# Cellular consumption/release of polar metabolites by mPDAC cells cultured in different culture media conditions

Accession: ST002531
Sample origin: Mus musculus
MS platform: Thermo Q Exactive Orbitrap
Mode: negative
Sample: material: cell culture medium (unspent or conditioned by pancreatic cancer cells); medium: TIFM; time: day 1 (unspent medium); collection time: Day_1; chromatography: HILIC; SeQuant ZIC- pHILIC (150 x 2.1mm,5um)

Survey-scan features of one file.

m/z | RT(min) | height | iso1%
162.539 | 10.46 | 3.3e4 | -
155.718 | 10.46 | 3.0e4 | -
85.191 | 10.46 | 2.8e4 | -
151.045 | 10.48 | 2.0e5 | -
193.066 | 10.48 | 1.1e5 | -
325.117 | 10.48 | 5.7e4 | -
753.675 | 10.48 | 4.2e4 | -
157.052 | 10.48 | 3.4e4 | -
75.796 | 10.48 | 2.2e4 | -
300.051 | 10.50 | 1.9e5 | 13
165.051 | 10.50 | 1.3e5 | -
255.068 | 10.50 | 6.0e4 | -
865.188 | 10.50 | 4.4e4 | -
506.351 | 10.50 | 3.2e4 | -
136.038 | 10.52 | 1.5e5 | -
132.025 | 10.52 | 1.2e5 | -
423.933 | 10.52 | 1.0e5 | -
256.022 | 10.52 | 9.4e4 | -
311.142 | 10.52 | 5.4e4 | -
159.538 | 10.52 | 4.4e4 | -
116.073 | 10.52 | 3.3e4 | -
279.085 | 10.52 | 3.1e4 | -
334.000 | 10.52 | 3.0e4 | -
74.204 | 10.52 | 2.6e4 | -
74.212 | 10.52 | 2.2e4 | -
94.978 | 10.54 | 1.2e5 | -
114.021 | 10.54 | 1.1e5 | -
159.480 | 10.54 | 8.6e4 | -
283.099 | 10.54 | 6.5e4 | -
310.098 | 10.54 | 4.4e4 | -
523.383 | 10.54 | 4.0e4 | -
307.128 | 10.54 | 3.3e4 | -
199.956 | 10.54 | 2.9e4 | -
166.083 | 10.56 | 2.0e5 | -
305.081 | 10.56 | 8.6e4 | -
132.044 | 10.56 | 6.0e4 | -
288.116 | 10.56 | 3.3e4 | -
105.003 | 10.56 | 3.2e4 | -
137.042 | 10.58 | 1.6e5 | -
136.034 | 10.58 | 6.8e4 | -
301.068 | 10.58 | 6.3e4 | -
637.921 | 10.58 | 5.7e4 | -
157.125 | 10.58 | 3.2e4 | -
523.369 | 10.58 | 3.2e4 | -
220.027 | 10.58 | 3.0e4 | -
283.042 | 10.58 | 2.5e4 | -
115.004 | 10.60 | 2.4e5 | -
91.051 | 10.60 | 1.9e5 | -
132.013 | 10.60 | 5.5e4 | -
80.966 | 10.60 | 5.3e4 | -
553.757 | 10.60 | 5.2e4 | -
340.991 | 10.60 | 4.4e4 | -
167.059 | 10.60 | 3.7e4 | -
222.064 | 10.60 | 3.7e4 | -
261.035 | 10.60 | 3.1e4 | -
158.027 | 10.61 | 1.7e5 | -
383.976 | 10.61 | 9.3e4 | -
179.031 | 10.61 | 8.0e4 | -
436.059 | 10.61 | 7.0e4 | -
334.991 | 10.61 | 3.9e4 | -
98.810 | 10.61 | 3.1e4 | -
340.954 | 10.61 | 2.9e4 | -
463.863 | 10.61 | 2.8e4 | -
195.907 | 10.61 | 2.6e4 | -
97.422 | 10.61 | 2.5e4 | -
271.346 | 10.61 | 2.3e4 | -
269.083 | 10.63 | 2.1e5 | -
273.097 | 10.63 | 1.3e5 | -
138.971 | 10.63 | 9.3e4 | -
209.061 | 10.63 | 5.2e4 | -
140.244 | 10.63 | 5.2e4 | -
446.085 | 10.63 | 4.1e4 | -
137.992 | 10.63 | 3.0e4 | -
124.003 | 10.63 | 3.0e4 | -
313.047 | 10.63 | 2.8e4 | -
85.195 | 10.63 | 2.7e4 | -
216.020 | 10.63 | 2.3e4 | -
295.079 | 10.65 | 2.0e5 | -
136.059 | 10.65 | 1.8e5 | -
154.013 | 10.65 | 1.6e5 | -
136.028 | 10.65 | 1.5e5 | -
287.052 | 10.65 | 1.4e5 | -
135.972 | 10.65 | 1.4e5 | -
118.034 | 10.65 | 1.4e5 | -
136.053 | 10.65 | 7.8e4 | -
265.069 | 10.65 | 6.4e4 | -
136.068 | 10.65 | 4.8e4 | -
132.924 | 10.65 | 4.8e4 | -
450.099 | 10.65 | 3.9e4 | -
75.037 | 10.65 | 3.8e4 | -
127.898 | 10.65 | 3.6e4 | -
104.413 | 10.65 | 2.9e4 | -
224.251 | 10.65 | 2.8e4 | -
92.632 | 10.65 | 2.4e4 | -
162.539 | 10.65 | 2.3e4 | -
97.989 | 10.65 | 2.2e4 | -
203.177 | 10.65 | 2.2e4 | -
136.040 | 10.67 | 2.6e5 | -
91.051 | 10.67 | 1.8e5 | -
136.061 | 10.67 | 1.4e5 | -
133.028 | 10.67 | 9.9e4 | -
387.989 | 10.67 | 9.4e4 | -
123.038 | 10.67 | 6.3e4 | -
464.172 | 10.67 | 3.2e4 | -
586.757 | 10.67 | 3.1e4 | -
128.193 | 10.67 | 3.1e4 | -
74.212 | 10.67 | 3.0e4 | -
76.041 | 10.67 | 2.8e4 | -
151.027 | 10.67 | 2.6e4 | -
198.020 | 10.67 | 2.4e4 | -
411.497 | 10.67 | 2.1e4 | -
312.008 | 10.69 | 6.0e4 | -
197.960 | 10.69 | 5.4e4 | -
307.995 | 10.69 | 3.8e4 | -
865.166 | 10.69 | 3.7e4 | -
199.002 | 10.69 | 3.4e4 | -
132.071 | 10.69 | 2.6e4 | -
464.149 | 10.69 | 2.5e4 | -
107.594 | 10.69 | 2.3e4 | -
138.989 | 10.71 | 1.1e5 | -
142.052 | 10.71 | 7.2e4 | -
196.040 | 10.71 | 5.1e4 | -
753.661 | 10.71 | 4.5e4 | -
125.025 | 10.71 | 3.6e4 | -
369.064 | 10.71 | 3.5e4 | -
122.026 | 10.71 | 3.3e4 | -
236.046 | 10.71 | 3.0e4 | -
159.418 | 10.71 | 2.9e4 | -
127.062 | 10.71 | 2.4e4 | -
250.853 | 10.71 | 2.3e4 | -
74.209 | 10.71 | 1.9e4 | -
311.011 | 10.73 | 7.2e4 | -
128.046 | 10.73 | 5.4e4 | -
124.041 | 10.73 | 5.3e4 | -
166.016 | 10.73 | 5.2e4 | -
90.972 | 10.73 | 4.1e4 | -
302.987 | 10.73 | 3.5e4 | -
350.364 | 10.73 | 2.9e4 | -
190.020 | 10.75 | 2.0e5 | -
112.041 | 10.75 | 1.3e5 | -
181.037 | 10.75 | 6.8e4 | -
353.152 | 10.75 | 6.2e4 | -
285.021 | 10.75 | 5.8e4 | -
306.998 | 10.75 | 4.8e4 | -
365.051 | 10.75 | 2.8e4 | -
288.008 | 10.75 | 2.3e4 | -
211.077 | 10.77 | 2.5e5 | -
129.025 | 10.77 | 7.3e4 | -
143.109 | 10.77 | 3.4e4 | -
211.027 | 10.77 | 3.2e4 | -
78.960 | 10.79 | 1.5e5 | -
232.012 | 10.79 | 9.9e4 | -
421.068 | 10.79 | 8.6e4 | -
274.106 | 10.79 | 7.4e4 | -
348.993 | 10.79 | 3.5e4 | -
91.041 | 10.79 | 2.9e4 | -
271.320 | 10.79 | 2.8e4 | -
184.969 | 10.79 | 2.8e4 | -
118.042 | 10.81 | 2.6e5 | -
623.138 | 10.81 | 1.3e5 | -
355.013 | 10.81 | 1.0e5 | -
157.015 | 10.81 | 9.6e4 | -
313.131 | 10.81 | 7.5e4 | -
120.982 | 10.81 | 4.2e4 | -
307.102 | 10.81 | 4.2e4 | -
117.058 | 10.81 | 4.1e4 | -
147.022 | 10.81 | 3.6e4 | -
281.140 | 10.81 | 2.2e4 | -
192.020 | 10.83 | 1.4e5 | -
117.016 | 10.83 | 1.1e5 | -
147.024 | 10.83 | 1.0e5 | -
423.942 | 10.83 | 6.5e4 | -
334.970 | 10.83 | 3.6e4 | -
362.999 | 10.83 | 3.5e4 | -
117.036 | 10.83 | 3.2e4 | -
134.866 | 10.83 | 3.0e4 | -
345.013 | 10.83 | 3.0e4 | -
157.125 | 10.83 | 3.0e4 | -
178.036 | 10.83 | 3.0e4 | -
272.005 | 10.83 | 2.7e4 | -
292.202 | 10.83 | 2.6e4 | -
94.969 | 10.83 | 2.4e4 | -
401.009 | 10.83 | 2.3e4 | -
443.049 | 10.83 | 2.3e4 | -
332.061 | 10.83 | 2.2e4 | -
154.052 | 10.83 | 2.0e4 | -
606.079 | 10.85 | 2.6e5 | 23
251.005 | 10.85 | 2.5e5 | -
87.009 | 10.85 | 2.4e5 | -
328.984 | 10.85 | 2.1e5 | 9
99.009 | 10.85 | 1.3e5 | -
296.040 | 10.85 | 7.2e4 | -
346.994 | 10.85 | 5.9e4 | -
637.901 | 10.85 | 4.9e4 | -
203.069 | 10.85 | 3.8e4 | -
159.539 | 10.85 | 3.5e4 | -
302.536 | 10.85 | 3.5e4 | -
179.040 | 10.85 | 3.4e4 | -
111.010 | 10.85 | 2.3e4 | -
354.028 | 10.85 | 2.3e4 | -
98.975 | 10.85 | 2.1e4 | -
168.992 | 10.87 | 2.3e5 | -
180.062 | 10.87 | 2.1e5 | -
134.038 | 10.87 | 7.5e4 | -
327.987 | 10.87 | 5.9e4 | -
246.970 | 10.87 | 5.4e4 | -
324.948 | 10.87 | 3.7e4 | -
113.050 | 10.87 | 3.6e4 | -
140.073 | 10.87 | 2.6e4 | -
622.134 | 10.87 | 2.0e4 | -
295.070 | 10.89 | 7.0e4 | -
95.986 | 10.89 | 2.4e4 | -
202.074 | 10.89 | 2.3e4 | -
210.093 | 10.89 | 2.1e4 | -
320.998 | 10.91 | 2.0e5 | 10
250.009 | 10.91 | 8.4e4 | -
159.031 | 10.91 | 2.3e4 | -
116.532 | 10.91 | 2.2e4 | -
78.900 | 10.91 | 2.2e4 | -
183.062 | 10.91 | 2.1e4 | -
322.010 | 10.91 | 2.0e4 | -
320.014 | 10.93 | 1.7e5 | -
325.030 | 10.93 | 1.0e5 | -
154.063 | 10.93 | 7.9e4 | -
278.003 | 10.93 | 4.3e4 | -
342.958 | 10.93 | 3.6e4 | -
80.917 | 10.93 | 3.6e4 | -
238.130 | 10.93 | 3.1e4 | -
177.042 | 10.93 | 2.7e4 | -
326.014 | 10.93 | 2.5e4 | -
137.988 | 10.93 | 2.4e4 | -
191.283 | 10.93 | 2.1e4 | -
281.110 | 10.95 | 7.0e4 | -
131.047 | 10.95 | 5.8e4 | -
281.013 | 10.95 | 4.7e4 | -
166.959 | 10.95 | 4.6e4 | -
236.955 | 10.95 | 4.3e4 | -
398.975 | 10.95 | 4.1e4 | -
277.966 | 10.95 | 3.5e4 | -
290.987 | 10.95 | 3.3e4 | -
242.963 | 10.95 | 3.1e4 | -
184.969 | 10.95 | 2.6e4 | -
187.063 | 10.95 | 2.2e4 | -
188.094 | 10.95 | 2.1e4 | -
166.027 | 10.95 | 2.1e4 | -
154.949 | 10.97 | 2.5e5 | -
174.956 | 10.97 | 2.2e5 | -
94.984 | 10.97 | 1.1e5 | -
116.929 | 10.97 | 8.1e4 | -
233.926 | 10.97 | 5.6e4 | -
234.923 | 10.97 | 5.3e4 | -
209.936 | 10.97 | 4.0e4 | -
272.885 | 10.97 | 3.9e4 | -
188.941 | 10.97 | 3.5e4 | -
91.031 | 10.97 | 3.2e4 | -
263.099 | 10.97 | 3.2e4 | -
292.894 | 10.97 | 2.9e4 | -
156.945 | 10.97 | 2.5e4 | -
116.073 | 10.97 | 2.4e4 | -
397.991 | 10.97 | 2.4e4 | -
194.907 | 10.99 | 2.6e5 | -
210.933 | 10.99 | 1.7e5 | -
313.933 | 10.99 | 9.2e4 | -
310.905 | 10.99 | 7.7e4 | -
286.914 | 10.99 | 7.2e4 | -
297.975 | 10.99 | 5.7e4 | -
276.934 | 10.99 | 4.8e4 | -
195.907 | 10.99 | 4.2e4 | -
122.968 | 10.99 | 3.2e4 | -
411.093 | 10.99 | 3.0e4 | -
78.919 | 10.99 | 2.5e4 | -
138.021 | 10.99 | 2.2e4 | -
298.916 | 10.99 | 2.1e4 | -
252.886 | 11.01 | 7.8e4 | -
254.884 | 11.01 | 7.2e4 | -
258.923 | 11.01 | 4.3e4 | -
219.054 | 11.01 | 3.8e4 | -
261.001 | 11.01 | 3.8e4 | -
336.901 | 11.01 | 3.4e4 | -
140.920 | 11.01 | 2.9e4 | -
256.238 | 11.01 | 2.9e4 | -
288.911 | 11.01 | 2.8e4 | -
214.038 | 11.03 | 2.6e5 | -
216.044 | 11.03 | 1.3e5 | -
172.027 | 11.03 | 4.3e4 | -
120.013 | 11.03 | 4.1e4 | -
263.146 | 11.03 | 4.0e4 | -
237.952 | 11.03 | 3.3e4 | -
233.976 | 11.03 | 2.4e4 | -
78.960 | 11.05 | 1.6e5 | -
217.048 | 11.05 | 8.0e4 | -
201.988 | 11.05 | 3.9e4 | -
255.010 | 11.05 | 2.6e4 | -
401.977 | 11.05 | 2.6e4 | -
323.999 | 11.07 | 1.3e5 | -
396.960 | 11.07 | 9.1e4 | -
286.164 | 11.07 | 7.1e4 | -
249.028 | 11.07 | 5.7e4 | -
94.994 | 11.07 | 3.4e4 | -
313.980 | 11.07 | 3.4e4 | -
74.994 | 11.07 | 3.4e4 | -
180.006 | 11.07 | 2.8e4 | -
269.121 | 11.07 | 2.6e4 | -
246.029 | 11.07 | 2.5e4 | -
77.970 | 11.07 | 2.1e4 | -
248.204 | 11.07 | 2.1e4 | -
149.029 | 11.09 | 1.5e5 | -
295.969 | 11.09 | 6.6e4 | -
303.015 | 11.09 | 6.2e4 | -
236.025 | 11.09 | 5.9e4 | -
152.037 | 11.09 | 5.3e4 | -
347.043 | 11.09 | 5.0e4 | -
228.030 | 11.09 | 4.7e4 | -
223.996 | 11.09 | 4.7e4 | -
173.011 | 11.09 | 3.9e4 | -
94.985 | 11.09 | 3.5e4 | -
144.031 | 11.09 | 3.3e4 | -
637.934 | 11.09 | 2.9e4 | -
215.041 | 11.09 | 2.7e4 | -
217.991 | 11.11 | 9.4e4 | -
161.995 | 11.11 | 7.3e4 | -
245.032 | 11.11 | 6.3e4 | -
370.034 | 11.11 | 5.9e4 | -
332.988 | 11.11 | 4.3e4 | -
344.979 | 11.11 | 3.8e4 | -
124.020 | 11.11 | 3.2e4 | -
140.029 | 11.11 | 2.9e4 | -
253.059 | 11.11 | 2.7e4 | -
116.036 | 11.11 | 2.6e4 | -
140.020 | 11.11 | 2.4e4 | -
133.993 | 11.11 | 2.0e4 | -
402.980 | 11.13 | 2.6e5 | 13
375.037 | 11.13 | 2.1e5 | -
281.033 | 11.13 | 2.1e5 | -
270.970 | 11.13 | 9.8e4 | -
380.053 | 11.13 | 8.2e4 | -
480.958 | 11.13 | 8.1e4 | -
236.046 | 11.13 | 8.0e4 | -
334.102 | 11.13 | 7.3e4 | -
138.981 | 11.13 | 5.6e4 | -
462.948 | 11.13 | 5.1e4 | -
410.966 | 11.13 | 5.0e4 | -
352.112 | 11.13 | 3.7e4 | -
379.011 | 11.13 | 3.5e4 | -
209.069 | 11.13 | 3.3e4 | -
362.052 | 11.13 | 3.0e4 | -
127.898 | 11.13 | 1.9e4 | -
252.926 | 11.15 | 2.1e5 | -
386.958 | 11.15 | 2.0e5 | -
242.993 | 11.15 | 1.6e5 | -
330.905 | 11.15 | 9.9e4 | -
259.973 | 11.15 | 5.6e4 | -
234.916 | 11.15 | 5.3e4 | -
248.010 | 11.15 | 4.7e4 | -
141.010 | 11.15 | 3.7e4 | -
314.883 | 11.17 | 1.4e5 | -
272.926 | 11.17 | 9.4e4 | -
332.893 | 11.17 | 6.0e4 | -
357.950 | 11.17 | 5.2e4 | -
455.928 | 11.17 | 3.4e4 | -
694.929 | 11.17 | 3.1e4 | -
476.988 | 11.17 | 2.3e4 | -
334.023 | 11.17 | 2.3e4 | -
335.968 | 11.19 | 9.4e4 | -
394.850 | 11.19 | 5.3e4 | -
672.944 | 11.19 | 4.4e4 | -
96.960 | 11.19 | 4.2e4 | -
574.966 | 11.19 | 3.3e4 | -
176.945 | 11.19 | 2.3e4 | -
279.024 | 11.19 | 2.0e4 | -
143.072 | 11.19 | 1.9e4 | -
96.978 | 11.21 | 1.2e5 | -
194.939 | 11.21 | 1.0e5 | -
433.946 | 11.21 | 8.9e4 | -
135.946 | 11.21 | 3.9e4 | -
770.923 | 11.21 | 2.5e4 | -
196.896 | 11.23 | 2.6e5 | -
749.865 | 11.23 | 4.4e4 | -
522.946 | 11.23 | 3.9e4 | -
651.885 | 11.23 | 3.7e4 | -
197.897 | 11.23 | 3.3e4 | -
219.980 | 11.23 | 2.7e4 | -
152.928 | 11.23 | 2.4e4 | -
202.074 | 11.23 | 2.2e4 | -
98.975 | 11.25 | 1.9e5 | -
531.923 | 11.25 | 1.1e5 | -
180.953 | 11.25 | 1.0e5 | -
629.903 | 11.25 | 8.2e4 | -
201.978 | 11.25 | 6.3e4 | -
727.881 | 11.25 | 4.4e4 | -
159.967 | 11.25 | 2.2e4 | -
432.860 | 11.27 | 1.3e5 | -
103.005 | 11.27 | 1.1e5 | -
175.948 | 11.27 | 4.3e4 | -
334.996 | 11.27 | 3.0e4 | -
125.901 | 11.27 | 2.8e4 | -
139.981 | 11.27 | 2.3e4 | -
73.233 | 11.27 | 1.9e4 | -
216.930 | 11.29 | 1.8e5 | -
586.859 | 11.29 | 1.1e5 | -
